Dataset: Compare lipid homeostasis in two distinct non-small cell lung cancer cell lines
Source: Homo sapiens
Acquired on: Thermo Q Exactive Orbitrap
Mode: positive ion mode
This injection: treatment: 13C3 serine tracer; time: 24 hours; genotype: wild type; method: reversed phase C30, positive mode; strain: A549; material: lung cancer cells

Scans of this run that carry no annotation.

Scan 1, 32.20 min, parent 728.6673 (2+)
{"mz_values": [384.3254, 401.3522, 105.0698, 386.3415, 131.0856, 355.2990, 665.5926, 145.1009, 117.0696, 403.3696, 382.3867, 171.3407, 347.8427, 404.1064, 131.4978, 663.7520, 154.2458, 332.9473, 208.6202, 246.1843, 95.0855, 109.2660, 187.1475, 91.4035, 249.9720, 105.7968, 323.5427, 120.3098],
 "intensity_values": [100, 46, 37, 37, 14, 13, 11, 10, 8, 6, 6, 5, 5, 5, 5, 5, 5, 5, 5, 5, 5, 5, 5, 5, 5, 5, 5, 5]}

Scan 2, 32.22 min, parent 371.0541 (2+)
{"mz_values": [195.0359, 116.9679, 129.0546, 111.0438, 101.0597, 147.0649, 71.0854, 57.0700, 268.9495, 310.9965, 325.3294, 91.0571, 118.9836, 285.0092, 329.1576, 91.9978, 329.0069, 55.0544, 184.8562, 159.0141, 198.1857, 83.0489, 173.8616, 204.2015, 209.3758, 353.1927, 101.8886, 82.4051],
 "intensity_values": [100, 47, 38, 24, 18, 18, 10, 8, 8, 5, 4, 4, 4, 4, 4, 3, 3, 3, 3, 3, 2, 2, 2, 2, 2, 2, 2, 2]}

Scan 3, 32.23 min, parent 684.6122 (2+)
{"mz_values": [385.3286, 384.3253, 105.0697, 383.3895, 648.6373, 402.3558, 100.1119, 382.3870, 131.0856, 117.0696, 401.3528, 384.3920, 386.3419, 106.0731, 356.3024, 145.1011, 122.0963, 355.2975, 101.1154, 366.3628, 159.1163, 666.5997, 365.3622, 381.3879, 146.1039, 95.0859, 109.1010, 646.6279],
 "intensity_values": [100, 72, 54, 44, 42, 31, 30, 28, 26, 24, 19, 17, 16, 13, 12, 10, 10, 9, 9, 8, 8, 7, 7, 6, 6, 5, 5, 5]}

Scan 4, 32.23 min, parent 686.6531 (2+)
{"mz_values": [387.3444, 386.3409, 105.0697, 385.3286, 384.3253, 106.0731, 404.3716, 402.3550, 131.0853, 117.0698, 401.3520, 403.3683, 122.0963, 356.3021, 355.2976, 145.1011, 668.6093, 132.0887, 368.3006, 118.0729, 83.0854, 95.0854, 123.0995, 109.1009, 143.0853, 159.1166, 120.0805, 57.0698],
 "intensity_values": [100, 84, 81, 48, 36, 17, 16, 14, 14, 12, 12, 11, 9, 7, 7, 5, 4, 4, 3, 3, 3, 3, 2, 2, 2, 2, 2, 2]}

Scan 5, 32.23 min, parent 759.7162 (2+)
{"mz_values": [59.0605, 74.0964, 384.3231, 415.3761, 385.3270, 105.0700, 402.3538, 401.3527, 414.3728, 58.0653, 75.0996, 131.0848, 386.3417, 97.0761, 485.0521, 367.2990, 239.3115, 354.5503, 334.1397, 380.5934, 125.0670, 314.9810, 79.6809, 72.6636, 121.0597, 59.4928, 81.0409],
 "intensity_values": [100, 71, 19, 18, 16, 15, 13, 11, 10, 7, 7, 6, 6, 6, 4, 4, 4, 4, 4, 4, 4, 3, 3, 3, 3, 3, 3]}

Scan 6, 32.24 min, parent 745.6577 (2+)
{"mz_values": [384.3255, 401.3525, 105.0697, 387.3448, 386.3408, 385.3287, 665.5980, 402.3546, 131.0856, 355.2995, 404.3714, 403.3683, 117.0697, 60.0809, 145.1009, 122.0963, 668.6104, 60.0556, 173.1318, 367.2996, 356.3005, 187.1487, 59.0606, 215.1790, 159.1171, 681.7914, 98.8187, 106.0732],
 "intensity_values": [100, 60, 40, 35, 34, 27, 17, 13, 12, 11, 11, 10, 9, 9, 7, 7, 5, 5, 4, 4, 4, 3, 3, 3, 3, 3, 2, 2]}

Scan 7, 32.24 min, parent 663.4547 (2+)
{"mz_values": [495.2657, 381.3834, 439.2024, 551.3281, 100.1119, 645.6297, 364.3557, 383.1404, 117.1384, 57.0701, 607.3893, 327.0783, 689.3185, 550.5958, 528.4965, 71.0857, 95.0109, 106.5646, 110.4938, 74.2830, 58.5249, 53.6880],
 "intensity_values": [100, 63, 54, 42, 33, 24, 17, 16, 9, 7, 6, 6, 3, 3, 3, 3, 3, 3, 2, 2, 2, 2]}

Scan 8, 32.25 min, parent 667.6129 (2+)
{"mz_values": [386.3410, 105.0698, 100.1120, 384.3260, 649.6505, 383.3927, 384.4011, 382.3856, 385.4059, 131.0852, 101.1150, 117.0694, 381.3831, 117.1385, 122.0963, 367.3729, 355.2990, 145.1010, 368.3786, 365.3604, 366.3670, 403.3681, 401.3500, 386.2908, 81.0697, 157.1005, 83.0854, 305.2115],
 "intensity_values": [100, 95, 54, 47, 43, 37, 31, 26, 24, 18, 15, 13, 12, 12, 9, 9, 9, 8, 7, 7, 6, 5, 5, 5, 4, 4, 4, 3]}

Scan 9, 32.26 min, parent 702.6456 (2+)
{"mz_values": [385.3286, 384.3253, 402.3557, 105.0697, 401.3518, 131.0852, 117.0698, 356.3021, 355.2992, 666.6025, 145.1010, 358.3100, 106.0731, 122.0964, 132.0888, 187.1473, 368.3009, 118.0731, 367.2967, 159.1164, 173.1321, 143.0852, 201.1640, 375.3353, 81.0698, 215.1783, 401.3017, 95.0852],
 "intensity_values": [100, 73, 43, 36, 33, 22, 18, 15, 12, 12, 9, 8, 6, 5, 5, 5, 5, 4, 4, 4, 4, 3, 3, 3, 3, 2, 2, 2]}

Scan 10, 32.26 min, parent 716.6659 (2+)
{"mz_values": [386.3412, 384.3257, 105.0697, 401.3520, 358.3101, 403.3676, 131.0856, 667.6133, 355.2970, 117.0698, 387.3443, 122.0960, 375.3354, 372.3265, 145.1007, 388.3464, 59.0494, 59.0603, 106.0734, 385.3266, 60.0810, 201.1627, 364.2916, 212.0223, 271.9124, 695.5204, 614.5051, 101.0598],
 "intensity_values": [100, 70, 55, 33, 21, 19, 13, 12, 10, 9, 7, 6, 6, 5, 5, 4, 3, 3, 3, 3, 3, 3, 3, 2, 2, 2, 2, 2]}

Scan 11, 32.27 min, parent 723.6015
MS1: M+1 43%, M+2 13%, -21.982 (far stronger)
{"mz_values": [723.5989, 59.0605, 59.0493, 700.4965, 91.9914, 172.0168, 229.2838],
 "intensity_values": [100, 3, 2, 1, 1, 1, 1]}

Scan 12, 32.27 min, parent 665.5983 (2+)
{"mz_values": [381.3831, 383.3987, 100.1120, 647.6442, 366.3722, 364.3564, 117.1384, 83.0855, 384.3251, 131.0853, 55.0544, 105.0701, 91.9981, 95.0855, 376.0378, 376.0895, 71.0852, 241.4880, 117.0702, 97.7515, 103.3132, 59.3140, 289.3599, 86.9444, 120.9171, 55.0958, 69.0696, 94.8051],
 "intensity_values": [100, 96, 86, 73, 26, 22, 18, 5, 5, 2, 2, 2, 1, 1, 1, 1, 1, 1, 1, 1, 1, 1, 1, 1, 1, 1, 1, 1]}

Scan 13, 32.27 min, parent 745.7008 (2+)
{"mz_values": [384.3252, 401.3525, 387.3440, 105.0698, 386.3405, 385.3289, 665.5941, 131.0855, 355.2982, 402.3553, 117.0699, 404.3705, 403.3673, 60.0809, 122.0961, 668.6138, 145.1016, 60.0559, 367.2983, 106.0732, 201.1640, 173.1322, 484.4274, 664.5922, 59.0605, 143.0846, 81.0696, 187.1475],
 "intensity_values": [100, 60, 41, 40, 35, 32, 18, 16, 15, 15, 13, 11, 9, 9, 9, 8, 6, 5, 4, 4, 4, 4, 3, 3, 3, 3, 3, 3]}

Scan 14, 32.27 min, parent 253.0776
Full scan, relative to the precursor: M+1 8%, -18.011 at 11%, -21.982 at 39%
{"mz_values": [108.9264, 168.9837, 126.9369, 132.9628, 211.0309, 150.9728, 90.9158, 193.0202, 116.9678, 96.0810, 57.0700, 89.0744],
 "intensity_values": [100, 80, 29, 29, 13, 7, 2, 2, 2, 1, 1, 1]}

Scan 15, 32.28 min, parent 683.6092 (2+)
{"mz_values": [384.3253, 647.6352, 382.3863, 383.3893, 100.1120, 381.3835, 401.3514, 105.0698, 131.0855, 365.3585, 117.0698, 101.1152, 355.2993, 366.3620, 145.1014, 117.1385, 364.3552, 367.2989, 386.3383, 143.0854, 83.0856, 187.1480, 215.1788, 91.9915, 159.1165, 95.0852, 122.0967, 337.2897],
 "intensity_values": [100, 76, 76, 51, 51, 39, 29, 29, 20, 18, 14, 13, 11, 10, 9, 8, 6, 5, 5, 5, 4, 4, 4, 3, 3, 3, 3, 3]}

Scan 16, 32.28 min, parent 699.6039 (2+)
{"mz_values": [384.3254, 105.0698, 382.3106, 401.3527, 399.3358, 131.0854, 400.3654, 355.2990, 417.3448, 117.0695, 400.3185, 122.0963, 143.0848, 663.5773, 95.0853, 145.1013, 159.1171, 365.2854, 105.0005, 157.1004, 696.0657, 386.3411, 135.1165, 185.1324, 367.2964, 353.2856, 57.0699, 120.0804],
 "intensity_values": [100, 85, 35, 30, 24, 21, 20, 18, 17, 17, 13, 13, 8, 7, 7, 7, 6, 6, 6, 6, 6, 5, 5, 5, 5, 5, 5, 4]}

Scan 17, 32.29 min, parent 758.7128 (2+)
{"mz_values": [74.0963, 384.3251, 414.3730, 105.0698, 401.3519, 58.0652, 386.3406, 131.0854, 355.2966, 431.3979, 117.0696, 412.3529, 174.4823, 145.1014, 174.2750, 122.0959, 615.3583, 178.7220, 59.0491, 103.1861, 144.0651, 82.4064, 214.7017, 271.7966, 88.1518, 69.9161, 113.0233, 82.9731],
 "intensity_values": [100, 45, 40, 22, 20, 14, 11, 8, 8, 7, 6, 4, 3, 3, 3, 3, 3, 3, 3, 3, 3, 3, 3, 2, 2, 2, 2, 2]}

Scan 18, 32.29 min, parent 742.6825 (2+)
{"mz_values": [386.3407, 58.0653, 384.3249, 105.0697, 401.3525, 403.3659, 74.0963, 355.2990, 131.0855, 414.3720, 488.6279, 514.8243, 91.9971, 615.9943, 61.1780, 140.3832, 53.1604],
 "intensity_values": [100, 96, 76, 58, 28, 28, 25, 18, 16, 13, 9, 8, 8, 7, 6, 6, 5]}

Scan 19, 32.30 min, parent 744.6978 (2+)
{"mz_values": [386.3409, 384.3257, 105.0697, 401.3530, 403.3672, 60.0809, 59.0605, 131.0855, 667.6108, 122.0963, 117.0699, 355.2978, 60.0557, 382.3083, 367.2994, 399.3353, 145.1012, 384.2756, 95.0854, 187.1479, 400.3609, 91.9914, 414.3721, 388.3438, 171.1167, 59.0491, 195.1152, 83.0856],
 "intensity_values": [100, 63, 49, 30, 25, 17, 14, 13, 11, 10, 9, 9, 7, 5, 4, 4, 3, 3, 3, 3, 3, 3, 2, 2, 2, 2, 2, 2]}

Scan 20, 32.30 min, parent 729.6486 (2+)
{"mz_values": [384.3255, 412.3564, 105.0697, 386.3411, 401.3523, 131.0851, 429.3835, 117.0696, 385.3279, 355.2976, 145.1014, 383.3287, 403.3676, 122.0961, 402.3559, 693.6265, 387.3444, 367.2987, 286.2169, 201.1626, 109.1012, 187.1476, 173.1320, 395.3273, 95.0850, 83.0857, 171.1164, 505.2342],
 "intensity_values": [100, 77, 64, 48, 42, 31, 31, 27, 20, 13, 12, 10, 9, 9, 8, 7, 7, 5, 5, 5, 5, 4, 4, 4, 4, 4, 4, 3]}

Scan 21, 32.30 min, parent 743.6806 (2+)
{"mz_values": [59.0605, 58.0653, 387.3432, 386.3395, 105.0701, 384.3252, 385.3274, 401.3511, 74.0962, 402.3557, 377.4674, 169.6112, 295.1925, 170.3828, 82.0838, 85.7139, 134.6706, 71.4970, 57.6122, 59.9723, 67.3946, 89.0096, 60.8933, 67.6645, 55.0385],
 "intensity_values": [100, 54, 33, 32, 26, 22, 20, 17, 13, 10, 9, 8, 8, 8, 7, 7, 7, 6, 6, 6, 6, 6, 6, 6, 5]}

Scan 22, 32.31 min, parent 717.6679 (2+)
{"mz_values": [105.0698, 384.3259, 401.3513, 387.3447, 417.3470, 386.3410, 131.0853, 372.3256, 385.3283, 382.3103, 122.0963, 355.2990, 399.3353, 400.3203, 117.0695, 402.3542, 404.3717, 663.5804, 145.1009, 358.3099, 681.5933, 359.3144, 403.3663, 120.0806, 159.1172, 157.1011, 365.2824, 668.6180],
 "intensity_values": [100, 91, 40, 40, 30, 28, 22, 21, 20, 20, 19, 17, 16, 16, 13, 11, 10, 10, 10, 7, 7, 6, 6, 6, 6, 5, 5, 5]}

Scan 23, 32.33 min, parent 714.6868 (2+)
{"mz_values": [386.3410, 105.0698, 415.3766, 414.3726, 384.3262, 385.3301, 403.3671, 402.3550, 122.0961, 131.0854, 401.3530, 106.0732, 432.4010, 431.4023, 387.3413, 58.0653, 358.3102, 117.0698, 356.3017, 109.1007, 619.2322, 493.1664, 412.3555, 426.7802, 471.1820, 187.1495, 366.0407, 89.6906],
 "intensity_values": [100, 70, 26, 22, 20, 14, 14, 7, 6, 6, 6, 6, 5, 5, 4, 4, 4, 3, 3, 3, 2, 2, 2, 2, 2, 2, 2, 2]}

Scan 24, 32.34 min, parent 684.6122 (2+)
{"mz_values": [385.3287, 384.3251, 105.0698, 382.3873, 383.3896, 648.6382, 131.0855, 402.3554, 401.3537, 117.0698, 100.1119, 386.3406, 381.3832, 384.3911, 101.1153, 145.1011, 106.0732, 356.3030, 355.2989, 122.0963, 91.9917, 368.3031, 132.0887, 366.3607, 146.1047, 173.1325, 365.3582, 118.0732],
 "intensity_values": [100, 80, 55, 45, 42, 39, 36, 33, 27, 26, 26, 18, 18, 15, 14, 12, 11, 11, 11, 8, 7, 7, 7, 6, 5, 5, 5, 5]}

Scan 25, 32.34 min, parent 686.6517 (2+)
{"mz_values": [387.3443, 386.3411, 105.0697, 385.3285, 384.3254, 402.3543, 106.0730, 401.3514, 131.0854, 404.3705, 403.3674, 117.0698, 122.0964, 356.3034, 355.2991, 145.1007, 132.0888, 368.3012, 95.0852, 143.0853, 367.2964, 91.9978, 668.6140, 83.0853, 146.1045, 109.1010, 81.0698, 123.0997],
 "intensity_values": [100, 87, 86, 57, 38, 21, 17, 15, 14, 14, 13, 13, 12, 8, 7, 6, 5, 4, 4, 3, 3, 3, 3, 3, 2, 2, 2, 2]}

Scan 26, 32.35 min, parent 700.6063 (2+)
{"mz_values": [105.0698, 385.3289, 386.3406, 384.3254, 401.3581, 131.0853, 383.3143, 143.0158, 355.2989, 117.0698, 403.3659, 400.3439, 402.3553, 417.3463, 382.3077, 106.0732, 55.0179, 399.3344, 699.0984, 418.3481, 122.0961, 145.1006, 550.4609, 201.5705, 60.3086, 134.5730, 268.8706, 75.4910],
 "intensity_values": [100, 58, 50, 46, 31, 24, 22, 19, 17, 16, 16, 15, 15, 12, 10, 10, 10, 9, 8, 8, 8, 8, 7, 7, 7, 7, 7, 7]}

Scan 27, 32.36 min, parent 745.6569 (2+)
{"mz_values": [384.3252, 401.3524, 387.3445, 105.0697, 386.3411, 385.3288, 665.5979, 355.2979, 131.0853, 117.0697, 402.3553, 404.3708, 60.0809, 145.1013, 668.6107, 403.3670, 367.2975, 60.0558, 122.0957, 106.0731, 400.3404, 518.2683, 621.5454, 272.4750, 173.1312, 132.0890, 159.1180, 81.0698],
 "intensity_values": [100, 51, 36, 35, 29, 24, 18, 15, 14, 13, 11, 9, 9, 8, 7, 5, 5, 5, 4, 4, 3, 3, 3, 3, 2, 2, 2, 2]}

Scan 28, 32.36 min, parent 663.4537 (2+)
{"mz_values": [495.2651, 381.3839, 439.2026, 551.3270, 100.1118, 645.6261, 383.1397, 364.3571, 57.0700, 607.3851, 117.1386, 327.0779, 83.0852, 121.1015, 499.0314, 167.8330, 515.0443, 483.4246, 173.5174, 68.2458, 120.6574, 160.4442, 114.7270, 59.7551, 59.0495, 77.0412, 51.7499, 53.9758],
 "intensity_values": [100, 60, 52, 39, 34, 23, 19, 15, 10, 9, 7, 5, 4, 3, 3, 3, 3, 3, 3, 3, 3, 3, 3, 2, 2, 2, 2, 2]}

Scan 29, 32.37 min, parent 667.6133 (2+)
{"mz_values": [386.3408, 105.0697, 100.1119, 649.6499, 384.3256, 383.3926, 384.4006, 382.3872, 385.4055, 131.0854, 101.1152, 381.3828, 117.0698, 117.1385, 355.2993, 367.3737, 366.3689, 122.0964, 145.1007, 401.3509, 364.3557, 403.3645, 83.0852, 123.1171, 365.3612, 368.3794, 159.1169, 69.0698],
 "intensity_values": [100, 98, 58, 42, 42, 34, 32, 31, 27, 19, 19, 17, 14, 13, 10, 9, 8, 8, 7, 7, 6, 6, 5, 5, 5, 4, 4, 4]}

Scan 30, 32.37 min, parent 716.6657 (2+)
{"mz_values": [386.3409, 384.3252, 105.0697, 401.3519, 358.3096, 403.3686, 131.0855, 355.2979, 667.6086, 122.0962, 117.0695, 145.1009, 375.3365, 59.0492, 91.9916, 388.3485, 387.3418, 286.2142, 372.3255, 143.0857, 59.0606, 432.4774, 187.1477, 286.4756, 675.0878, 109.6653, 95.0851, 163.3564],
 "intensity_values": [100, 61, 55, 31, 21, 20, 13, 9, 8, 8, 7, 6, 5, 4, 4, 4, 4, 3, 3, 3, 3, 2, 2, 2, 2, 2, 2, 2]}

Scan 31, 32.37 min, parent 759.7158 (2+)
{"mz_values": [59.0605, 74.0963, 384.3242, 385.3306, 415.3742, 414.3718, 105.0699, 402.3534, 58.0652, 401.3529, 91.9906, 75.0996, 387.3437, 742.3128, 386.3384, 131.0849, 356.3027, 723.1936, 403.3701, 155.0861, 480.4860, 535.8373, 120.8117, 276.3844, 438.6878, 164.2474, 129.8239, 172.6415],
 "intensity_values": [100, 71, 22, 21, 19, 17, 14, 12, 11, 10, 9, 7, 6, 6, 6, 6, 6, 5, 5, 5, 5, 4, 4, 4, 4, 4, 4, 4]}

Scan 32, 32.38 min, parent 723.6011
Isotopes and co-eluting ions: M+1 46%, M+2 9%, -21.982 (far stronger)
{"mz_values": [723.5989, 59.0605, 59.0493, 495.2642, 661.0819, 553.9810, 483.2151, 355.1159, 286.7358],
 "intensity_values": [100, 3, 2, 2, 1, 1, 1, 1, 1]}

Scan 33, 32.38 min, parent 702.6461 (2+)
{"mz_values": [385.3286, 384.3254, 402.3553, 105.0697, 401.3517, 131.0854, 117.0697, 666.5997, 356.3016, 355.2988, 358.3092, 145.1008, 132.0887, 106.0728, 368.3009, 122.0964, 118.0729, 143.0854, 367.2989, 159.1169, 95.0854, 201.1631, 187.1479, 146.1042, 83.0853, 215.1790, 286.2170, 188.1510],
 "intensity_values": [100, 74, 47, 34, 34, 22, 17, 14, 14, 10, 8, 8, 6, 5, 5, 5, 5, 4, 4, 4, 3, 3, 3, 3, 3, 2, 2, 2]}

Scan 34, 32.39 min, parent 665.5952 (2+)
{"mz_values": [383.3987, 381.3831, 100.1119, 647.6438, 364.3561, 366.3723, 117.1384, 384.3283, 83.0854, 55.0544, 105.0697, 95.0853, 629.6359, 355.2969, 97.1013, 493.9438, 71.0852, 604.2335, 657.3730, 265.5070],
 "intensity_values": [100, 99, 98, 69, 24, 21, 19, 5, 4, 3, 2, 2, 2, 2, 1, 1, 1, 1, 1, 1]}

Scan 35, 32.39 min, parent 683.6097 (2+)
{"mz_values": [384.3253, 647.6344, 382.3864, 100.1119, 383.3895, 105.0697, 381.3835, 401.3514, 131.0853, 365.3596, 101.1152, 117.0697, 355.2995, 117.1384, 366.3633, 145.1008, 364.3573, 367.2973, 386.3416, 159.1165, 122.0962, 83.0854, 187.1480, 95.0854, 81.0697, 173.1317, 143.0853, 183.1165],
 "intensity_values": [100, 80, 75, 60, 49, 33, 33, 30, 22, 20, 19, 17, 16, 11, 10, 9, 7, 6, 5, 5, 4, 4, 4, 4, 3, 3, 3, 3]}

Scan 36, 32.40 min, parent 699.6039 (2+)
{"mz_values": [384.3254, 105.0697, 382.3100, 401.3531, 399.3358, 417.3458, 400.3617, 131.0854, 122.0964, 355.2986, 117.0698, 400.3173, 663.5800, 145.1010, 367.2992, 91.9918, 159.1164, 681.5935, 81.0697, 365.2832, 143.0853, 105.0002, 95.0857, 521.5999, 171.1168, 120.0807, 346.6963, 195.1172],
 "intensity_values": [100, 84, 39, 39, 32, 29, 28, 28, 22, 19, 18, 16, 14, 11, 8, 8, 8, 7, 7, 6, 6, 6, 6, 6, 5, 5, 5, 5]}

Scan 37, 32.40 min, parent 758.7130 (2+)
{"mz_values": [74.0964, 384.3255, 414.3721, 401.3519, 105.0698, 58.0653, 386.3402, 431.3981, 131.0850, 117.0698, 122.0962, 355.2975, 412.3561, 403.3677, 307.9422, 230.7843, 429.3846, 113.2370, 337.2846, 67.2047, 137.6139, 70.5283],
 "intensity_values": [100, 43, 38, 24, 24, 10, 8, 7, 7, 6, 4, 4, 4, 3, 3, 3, 3, 2, 2, 2, 2, 2]}

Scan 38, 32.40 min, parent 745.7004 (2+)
{"mz_values": [384.3254, 401.3522, 105.0697, 386.3410, 387.3450, 385.3282, 665.5967, 131.0855, 402.3568, 355.2989, 60.0809, 117.0697, 404.3702, 403.3676, 668.6090, 122.0964, 145.1011, 367.2991, 106.0730, 356.3018, 60.0557, 91.9978, 187.1481, 59.0606, 136.2947, 664.5834, 414.3758, 461.5686],
 "intensity_values": [100, 63, 37, 37, 32, 25, 17, 16, 15, 12, 12, 10, 9, 9, 7, 6, 6, 4, 4, 4, 3, 3, 3, 3, 3, 3, 3, 3]}

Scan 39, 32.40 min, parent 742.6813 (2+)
{"mz_values": [386.3408, 58.0653, 384.3253, 105.0698, 401.3503, 74.0963, 403.3690, 131.0853, 173.7909, 331.7036, 201.1625, 55.9439, 171.9352],
 "intensity_values": [100, 95, 67, 38, 25, 25, 16, 10, 7, 6, 6, 6, 6]}

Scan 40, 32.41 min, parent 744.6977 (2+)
{"mz_values": [386.3409, 384.3252, 105.0697, 401.3516, 403.3678, 60.0809, 59.0604, 131.0852, 355.3007, 60.0557, 117.0699, 122.0964, 667.6091, 399.3379, 663.5844, 382.3109, 145.1006, 400.3559, 414.3702, 384.2757, 201.1630, 367.2983, 387.3433, 157.1007, 143.0852, 417.3444, 187.1488, 120.0802],
 "intensity_values": [100, 65, 47, 32, 26, 16, 13, 13, 10, 8, 8, 7, 7, 5, 5, 5, 4, 4, 3, 3, 3, 3, 3, 2, 2, 2, 2, 2]}

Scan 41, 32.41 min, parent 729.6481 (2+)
{"mz_values": [384.3255, 105.0697, 412.3567, 386.3416, 401.3526, 131.0853, 429.3843, 117.0696, 385.3286, 355.3000, 145.1009, 403.3664, 383.3289, 693.6269, 402.3559, 173.1325, 122.0961, 95.0853, 143.0852, 187.1468, 83.0855, 159.1167, 215.1786, 157.1012, 387.3465, 367.2971, 171.1167, 109.1015],
 "intensity_values": [100, 61, 59, 42, 42, 35, 30, 28, 20, 15, 11, 9, 8, 8, 8, 7, 6, 6, 6, 6, 5, 5, 4, 4, 4, 4, 4, 4]}

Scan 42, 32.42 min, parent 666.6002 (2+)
{"mz_values": [100.1119, 648.6473, 382.3864, 384.4019, 383.3991, 381.3831, 117.1384, 101.1153, 367.3758, 365.3600, 364.3562, 366.3720, 83.0853, 55.0545, 118.1417, 105.0696, 385.3329, 95.0855, 383.3493, 484.7360, 85.1008, 109.1013, 97.1014, 59.0492, 356.1029, 411.8176, 330.9303, 326.5220],
 "intensity_values": [100, 77, 69, 66, 49, 48, 21, 18, 16, 14, 13, 13, 4, 4, 4, 3, 2, 2, 2, 2, 2, 2, 2, 2, 2, 1, 1, 1]}

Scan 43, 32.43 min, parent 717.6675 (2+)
{"mz_values": [105.0698, 384.3251, 401.3515, 386.3416, 387.3445, 372.3260, 131.0854, 417.3465, 385.3293, 117.0699, 382.3108, 122.0963, 399.3360, 400.3213, 355.2983, 402.3551, 145.1012, 663.5754, 120.0807, 95.0856, 106.0731, 668.6127, 81.0697, 187.1482, 403.3675, 109.1012, 358.3091, 215.1780],
 "intensity_values": [100, 85, 41, 30, 30, 27, 25, 24, 23, 20, 20, 19, 18, 18, 17, 11, 8, 8, 7, 7, 7, 7, 7, 6, 6, 6, 6, 6]}

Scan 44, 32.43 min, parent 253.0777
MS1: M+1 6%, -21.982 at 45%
{"mz_values": [108.9264, 168.9839, 132.9627, 126.9370, 211.0308, 150.9731, 116.9678, 96.0806, 109.1010, 90.9158, 121.1010, 193.0207, 114.9521, 95.0858, 59.0606],
 "intensity_values": [100, 78, 29, 25, 10, 7, 3, 2, 2, 1, 1, 1, 1, 1, 1]}

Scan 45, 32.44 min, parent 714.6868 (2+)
{"mz_values": [386.3411, 105.0697, 415.3746, 414.3721, 384.3250, 385.3281, 403.3685, 122.0964, 401.3510, 131.0853, 432.3988, 117.0698, 358.3085, 58.0653, 106.0734, 431.3970, 145.1012, 402.3554, 387.3437, 355.2952, 109.1010, 430.3794, 356.3002, 602.8311, 355.0959, 619.9003, 132.0902, 494.1743],
 "intensity_values": [100, 81, 35, 33, 22, 17, 16, 12, 8, 7, 7, 6, 6, 6, 5, 4, 4, 4, 4, 4, 3, 3, 3, 3, 3, 3, 3, 2]}

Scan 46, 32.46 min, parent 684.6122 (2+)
{"mz_values": [385.3289, 384.3251, 105.0697, 648.6378, 383.3895, 402.3558, 382.3865, 131.0854, 401.3524, 100.1119, 117.0697, 384.3910, 386.3399, 355.2988, 356.3027, 381.3824, 106.0729, 145.1011, 101.1153, 95.0854, 122.0962, 132.0885, 365.3570, 81.0698, 187.1478, 109.1007, 83.0855, 366.3613],
 "intensity_values": [100, 90, 55, 48, 39, 35, 35, 32, 29, 26, 21, 17, 17, 16, 15, 14, 13, 12, 9, 9, 9, 8, 8, 7, 6, 6, 6, 6]}

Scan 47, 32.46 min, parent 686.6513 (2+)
{"mz_values": [387.3442, 105.0697, 386.3410, 385.3287, 384.3253, 402.3567, 131.0854, 106.0731, 117.0698, 404.3710, 403.3682, 122.0964, 401.3542, 356.3011, 355.2987, 145.1011, 118.0732, 95.0855, 132.0891, 368.3013, 668.6122, 91.0543, 159.1167, 173.1323, 83.0857, 97.1009, 143.0853, 171.1161],
 "intensity_values": [100, 84, 78, 50, 38, 18, 17, 16, 14, 12, 11, 10, 10, 7, 6, 6, 4, 4, 4, 4, 3, 3, 2, 2, 2, 2, 2, 2]}

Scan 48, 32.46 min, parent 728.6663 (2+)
{"mz_values": [384.3255, 401.3521, 105.0696, 386.3415, 131.0854, 117.0696, 355.2985, 145.1012, 382.3845, 60.0808, 647.6346, 367.2987, 295.9947, 403.3672, 100.1123, 148.5635, 73.6053, 96.2373, 53.3229, 80.7743, 70.4363, 59.2163],
 "intensity_values": [100, 48, 43, 39, 17, 13, 11, 8, 7, 7, 6, 6, 5, 5, 5, 5, 4, 4, 4, 4, 4, 4]}

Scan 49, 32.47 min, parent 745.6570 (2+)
{"mz_values": [384.3255, 401.3524, 387.3445, 105.0698, 386.3418, 385.3289, 665.5972, 131.0854, 355.2998, 402.3545, 117.0697, 404.3721, 60.0808, 145.1012, 122.0965, 668.6136, 403.3661, 367.3000, 664.5808, 106.0732, 60.0557, 59.0605, 187.1485, 215.1776, 91.9912, 173.1318, 159.1163, 95.0854],
 "intensity_values": [100, 60, 39, 36, 32, 28, 21, 14, 14, 13, 12, 12, 9, 8, 7, 5, 5, 4, 4, 4, 3, 3, 3, 3, 3, 3, 3, 3]}

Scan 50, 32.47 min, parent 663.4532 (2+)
{"mz_values": [495.2652, 381.3834, 439.2025, 551.3279, 100.1119, 645.6268, 383.1400, 364.3561, 607.3862, 57.0700, 117.1387, 103.1398, 327.0802, 71.7364, 123.3297, 144.2253, 199.9925, 224.5612, 119.2297, 84.6551, 100.7418, 136.4169, 116.9313, 85.1939, 60.3064, 72.0315, 70.3954, 58.0538],
 "intensity_values": [100, 63, 50, 42, 37, 22, 21, 17, 11, 9, 8, 3, 3, 3, 3, 3, 3, 3, 3, 3, 3, 3, 2, 2, 2, 2, 2, 2]}

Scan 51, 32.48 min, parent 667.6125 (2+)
{"mz_values": [105.0697, 386.3410, 100.1120, 384.3257, 649.6517, 384.4012, 382.3860, 383.3925, 385.4058, 381.3823, 131.0853, 101.1153, 117.0699, 122.0964, 367.3733, 355.2982, 117.1384, 366.3657, 401.3503, 365.3595, 83.0853, 403.3671, 145.1015, 81.0697, 368.3784, 95.0854, 109.1013, 364.3561],
 "intensity_values": [100, 97, 50, 50, 43, 33, 32, 30, 24, 16, 16, 15, 13, 9, 9, 9, 8, 7, 7, 6, 6, 5, 5, 4, 4, 4, 4, 4]}
